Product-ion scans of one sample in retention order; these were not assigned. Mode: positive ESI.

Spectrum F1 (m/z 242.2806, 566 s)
#m/e|Relative intensity
85.098|999
90.965|306
107.967|666
133.973|280

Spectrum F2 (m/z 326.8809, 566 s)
#m/e|Relative intensity
90.978|999
105.004|37
107.052|35
108.986|32
147.021|40
155.967|45
158.930|37
158.964|678
159.971|69
183.089|38
187.091|35
190.904|58
191.009|38
212.064|31
225.108|54
233.900|35
238.082|46
242.844|37
258.803|34
263.888|72
279.905|112
303.828|31
325.167|118
325.211|66

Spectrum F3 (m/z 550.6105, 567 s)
#m/e|Relative intensity
76.932|199
80.950|214
90.977|146
155.084|136
156.077|120
198.188|131
200.955|115
202.806|126
216.924|204
226.949|146
243.943|178
280.880|99
296.335|309
297.320|183
297.895|120
298.346|999
300.349|152
309.017|99
323.158|99
338.826|105
384.986|183
403.032|110
412.851|173
429.287|136
502.003|146
516.986|141
529.145|136
531.432|146
536.493|105
547.349|220
547.381|209
548.385|110
548.496|99
548.544|204
548.618|319

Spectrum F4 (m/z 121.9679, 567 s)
#m/e|Relative intensity
95.061|69
105.069|64
106.065|54
121.968|999

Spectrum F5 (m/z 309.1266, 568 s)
#m/e|Relative intensity
89.057|57
140.906|67
172.976|42
181.092|107
196.071|57
202.941|47
240.126|90
241.978|60
242.982|92
251.086|137
252.869|55
270.078|65
270.276|82
307.103|52
307.233|50
309.128|999

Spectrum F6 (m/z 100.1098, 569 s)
#m/e|Relative intensity
82.066|244
84.042|353
97.011|500
100.111|999

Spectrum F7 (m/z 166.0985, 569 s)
#m/e|Relative intensity
82.025|34
84.043|34
124.086|821
125.071|58
125.092|81
131.047|39
138.073|34
148.088|48
150.056|26
151.011|28
166.096|999

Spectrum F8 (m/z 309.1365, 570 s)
#m/e|Relative intensity
172.980|428
182.012|404
184.887|618
196.173|618
219.023|547
267.066|404
270.278|523
307.093|547
307.151|999
307.192|904

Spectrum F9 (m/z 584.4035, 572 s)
#m/e|Relative intensity
81.033|188
104.010|73
117.079|70
135.010|101
158.967|79
174.027|95
181.083|140
185.112|93
190.912|70
216.927|93
226.952|157
231.056|90
235.158|73
248.868|101
261.185|98
266.174|87
282.865|79
309.270|93
345.268|121
352.906|81
395.065|81
399.933|132
412.962|84
418.911|81
453.369|90
519.013|90
541.269|76
542.898|79
543.012|84
545.721|93
570.705|67
581.396|73
582.374|334
582.580|73
582.870|236
584.398|999

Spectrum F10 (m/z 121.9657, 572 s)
#m/e|Relative intensity
104.051|99
106.073|94
116.978|89
121.965|999

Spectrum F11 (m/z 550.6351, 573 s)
#m/e|Relative intensity
87.045|14
152.821|11
158.964|16
177.014|10
190.977|14
191.015|17
194.996|10
207.111|10
216.925|17
226.948|12
244.858|11
264.127|9
276.941|14
284.875|12
298.351|74
299.352|13
330.259|12
336.983|14
358.936|14
392.834|10
457.955|10
462.068|9
471.906|12
481.198|11
482.999|10
488.303|10
516.278|15
547.370|25
548.141|12
548.512|33
548.596|11
550.630|999

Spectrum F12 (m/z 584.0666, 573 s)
#m/e|Relative intensity
157.027|110
158.963|110
173.015|198
185.895|141
191.108|106
195.976|246
199.057|123
221.091|114
226.959|194
234.028|110
248.863|176
249.861|150
255.154|101
264.137|163
276.954|110
300.991|123
312.856|114
331.946|97
374.008|128
374.990|114
405.793|101
411.367|101
418.172|101
447.049|128
447.902|101
512.936|101
542.926|128
553.360|106
559.871|101
581.335|119
582.370|383
584.065|999

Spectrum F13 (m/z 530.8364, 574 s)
#m/e|Relative intensity
81.024|76
90.979|205
145.104|73
147.005|88
148.018|59
158.962|349
169.098|94
190.906|126
200.948|73
205.045|59
212.033|85
226.950|999
227.953|64
242.854|64
244.929|59
258.909|62
261.066|79
269.139|67
294.887|64
295.897|67
315.960|64
333.974|73
343.780|73
350.807|76
361.221|76
362.919|214
363.842|59
402.978|82
436.932|114
465.053|59
465.222|88
471.391|67
528.300|111
528.415|79
529.256|79
529.309|76

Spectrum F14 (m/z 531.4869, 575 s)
#m/e|Relative intensity
82.943|23
90.978|131
158.965|146
161.070|41
183.068|32
192.025|24
205.107|20
226.951|529
254.035|24
260.950|20
275.122|30
278.981|28
282.978|22
284.811|43
292.127|28
295.892|23
298.970|28
300.999|27
315.961|33
321.902|36
325.992|22
342.781|22
362.985|27
379.306|24
389.874|34
421.308|29
456.884|36
463.303|30
465.320|22
469.171|21
485.312|30
528.532|28
528.978|24
529.378|42
529.466|26
531.488|999

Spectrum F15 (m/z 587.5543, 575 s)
#m/e|Relative intensity
80.949|43
135.004|39
158.963|115
184.894|39
200.950|43
208.892|45
216.923|57
221.010|41
226.953|228
252.875|47
261.060|50
284.904|48
302.833|47
306.006|39
331.254|54
352.812|56
352.896|65
410.012|56
428.908|45
430.903|59
474.283|66
494.901|54
504.711|41
518.989|47
547.000|59
584.025|90
584.062|102
584.397|206
584.729|138
584.770|72
584.859|52
585.061|99
585.356|48
585.507|41
586.045|41
587.546|999

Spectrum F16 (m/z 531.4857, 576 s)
#m/e|Relative intensity
75.043|9
81.031|10
90.979|59
132.987|11
158.961|42
186.899|8
200.937|8
206.889|12
226.893|14
226.951|229
227.954|16
228.952|15
243.848|9
252.071|9
264.271|8
284.805|13
293.985|10
325.114|9
345.045|8
351.029|8
352.101|11
365.084|14
405.005|12
423.474|8
431.337|14
442.886|8
460.150|9
465.236|9
473.458|9
483.001|10
489.776|10
513.997|8
521.844|8
529.304|9
529.801|13
531.488|999

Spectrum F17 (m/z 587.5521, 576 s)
#m/e|Relative intensity
90.977|28
107.966|53
129.034|28
148.959|31
158.969|59
163.071|26
184.889|44
195.968|47
208.914|27
218.918|30
226.952|145
255.012|27
259.124|30
261.942|41
284.898|27
288.186|27
309.287|31
316.958|35
317.866|28
353.824|28
426.905|31
432.913|27
451.191|34
458.992|27
472.833|30
476.267|28
531.471|32
560.037|38
567.858|28
579.056|40
584.094|93
584.397|75
584.676|46
584.744|38
585.542|33
587.550|999

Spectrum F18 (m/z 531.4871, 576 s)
#m/e|Relative intensity
90.978|26
134.996|8
158.964|34
168.995|7
185.889|8
190.902|12
190.993|7
200.954|7
220.971|7
226.915|12
226.951|128
240.965|7
282.036|7
292.196|7
298.856|6
311.962|8
322.980|7
339.149|7
352.808|7
361.045|12
362.924|7
402.874|7
451.464|10
461.258|8
462.934|7
463.952|8
465.223|15
477.202|7
487.267|9
516.993|8
529.267|8
529.368|11
529.431|7
529.474|11
529.601|7
531.486|999

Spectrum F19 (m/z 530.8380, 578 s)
#m/e|Relative intensity
89.061|84
90.978|369
93.069|47
108.989|66
120.987|50
132.990|59
154.998|47
158.967|172
162.994|86
190.019|93
190.900|203
195.971|66
200.926|77
216.917|81
226.951|999
227.958|167
231.054|56
236.960|59
263.970|63
282.824|79
284.762|56
319.299|50
331.930|75
348.972|56
352.795|52
353.271|50
360.945|56
362.928|86
363.982|52
365.161|59
382.960|68
385.235|70
395.197|50
420.786|59
448.933|52
464.996|66

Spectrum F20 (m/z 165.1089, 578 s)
#m/e|Relative intensity
77.043|123
80.949|76
83.062|56
84.041|82
107.062|161
119.975|62
122.058|73
123.094|82
124.058|56
124.088|999
125.072|62
125.088|79
148.085|129
165.112|633

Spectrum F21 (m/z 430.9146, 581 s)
#m/e|Relative intensity
90.979|211
101.070|50
107.076|95
129.989|57
140.972|68
158.963|376
159.966|48
161.017|63
189.021|50
192.907|59
193.083|48
205.113|48
209.075|48
216.930|50
225.053|57
226.952|999
227.955|54
228.949|70
250.937|50
252.866|45
258.892|45
260.800|57
260.866|57
261.114|72
294.943|109
294.980|52
295.892|50
296.892|54
362.921|111
382.989|54
415.241|48
428.308|77
429.089|91
429.240|154
429.279|349
429.343|104

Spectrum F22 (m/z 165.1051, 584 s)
#m/e|Relative intensity
79.056|49
81.043|53
83.060|148
84.044|51
104.950|34
120.080|140
124.087|999
125.086|80
148.088|59
149.091|40

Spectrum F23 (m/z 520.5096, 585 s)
#m/e|Relative intensity
90.977|149
115.992|89
126.972|89
147.992|113
148.991|81
158.964|213
184.842|106
185.896|92
195.024|92
216.924|276
226.949|361
238.889|92
252.271|319
255.067|71
261.068|78
264.271|999
265.271|166
282.276|131
296.332|89
298.343|120
332.948|78
337.072|85
342.224|103
352.902|71
361.118|74
385.153|89
408.358|74
428.910|89
451.164|96
472.894|74
476.986|85
502.455|71
502.530|74
517.363|131
518.547|92
520.503|631

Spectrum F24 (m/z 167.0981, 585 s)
#m/e|Relative intensity
80.949|107
82.026|86
107.057|95
120.020|123
120.080|201
124.089|999
125.076|173
126.077|127
148.085|119
150.069|78
151.013|99
152.021|156

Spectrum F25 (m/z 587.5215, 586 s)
#m/e|Relative intensity
90.978|258
99.079|236
143.006|462
153.131|258
172.985|279
184.970|236
195.971|269
208.917|408
216.856|247
218.913|333
226.952|258
243.943|279
247.098|258
249.017|236
268.295|236
284.272|376
298.308|236
298.339|430
299.312|269
352.906|279
388.849|279
420.792|333
421.038|322
448.901|236
449.877|365
453.241|301
551.716|247
562.952|258
566.275|279
566.551|591
567.550|408
568.564|483
584.558|999
585.100|247
585.349|236
585.561|859

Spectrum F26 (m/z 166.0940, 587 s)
#m/e|Relative intensity
124.087|999
125.087|103
148.084|71
150.067|31

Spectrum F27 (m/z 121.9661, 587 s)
#m/e|Relative intensity
96.084|56
121.966|999

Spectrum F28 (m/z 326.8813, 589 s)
#m/e|Relative intensity
90.977|999
95.082|39
105.007|55
107.905|40
158.964|725
176.031|40
190.905|65
197.069|41
208.884|32
208.916|42
232.911|31
284.815|31
307.239|34
310.031|46
325.165|32

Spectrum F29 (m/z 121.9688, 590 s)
#m/e|Relative intensity
82.064|121
95.061|87
121.966|999

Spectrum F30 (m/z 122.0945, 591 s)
#m/e|Relative intensity
105.072|310
122.097|999

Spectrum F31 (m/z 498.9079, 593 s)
#m/e|Relative intensity
90.977|162
107.967|98
158.960|384
159.968|69
161.020|144
184.070|52
184.882|64
184.977|55
195.963|81
216.002|64
226.951|999
230.074|66
231.167|64
235.971|92
237.107|92
251.130|84
261.958|66
286.916|58
294.928|78
298.176|61
311.141|52
326.870|55
332.990|52
339.051|124
362.921|196
375.927|52
399.253|75
473.004|69
478.388|87
481.361|52
496.280|69
496.334|150
496.830|115
497.189|61
497.281|92
497.321|113

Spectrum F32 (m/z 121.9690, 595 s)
#m/e|Relative intensity
100.058|47
105.070|40
121.967|999

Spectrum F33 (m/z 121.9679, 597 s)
#m/e|Relative intensity
80.054|119
82.070|57
95.064|76
121.967|999

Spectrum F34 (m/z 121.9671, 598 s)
#m/e|Relative intensity
121.080|58
121.966|999
122.071|78
122.095|276

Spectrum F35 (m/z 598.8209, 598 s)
#m/e|Relative intensity
80.951|60
90.979|69
137.060|49
158.965|170
172.984|62
184.977|41
226.905|51
226.949|999
227.947|79
233.910|49
248.992|41
263.951|43
266.163|54
294.938|47
324.129|60
331.941|79
334.889|43
340.350|45
362.924|103
363.929|52
430.916|60
432.863|43
436.935|79
437.933|56
449.246|49
451.070|43
504.933|185
534.970|65
539.020|52
562.003|43
578.560|45
595.354|49
595.490|51
596.292|52
596.411|54
596.881|54

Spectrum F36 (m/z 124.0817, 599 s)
#m/e|Relative intensity
83.062|817
97.075|772
107.060|999

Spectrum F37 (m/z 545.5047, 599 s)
#m/e|Relative intensity
82.948|225
158.965|422
160.962|94
172.981|230
184.986|98
200.953|98
203.023|122
216.923|169
226.956|160
243.941|113
254.946|103
272.969|169
293.230|122
295.892|127
298.361|272
300.806|94
304.949|141
308.961|108
322.982|122
336.906|113
339.075|94
339.151|98
339.195|131
344.995|131
371.960|150
376.904|103
408.152|94
409.099|178
410.043|145
432.789|136
494.014|98
505.952|141
524.147|122
528.470|108
543.315|211
545.499|999

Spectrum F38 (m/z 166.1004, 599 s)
#m/e|Relative intensity
84.044|38
107.058|34
123.095|38
124.087|956
124.136|34
125.081|157
137.108|47
138.092|58
148.090|31
149.066|61
166.097|999

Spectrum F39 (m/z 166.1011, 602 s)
#m/e|Relative intensity
107.079|41
120.080|68
121.088|24
123.090|52
123.992|50
124.088|798
125.084|58
125.108|27
126.051|40
148.086|47
149.082|26
166.098|999

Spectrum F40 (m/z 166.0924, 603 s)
#m/e|Relative intensity
84.046|57
108.044|70
120.080|98
124.087|999
125.075|177
139.053|64
148.087|229

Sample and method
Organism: Homo sapiens
Mass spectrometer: impact
Material: feces
Extract: ethanol-water (9:1)
Clinical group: healthy
Method: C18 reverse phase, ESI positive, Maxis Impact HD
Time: day 2
Dataset: Malawi Legume Study
Tags: Stool, metabolomics
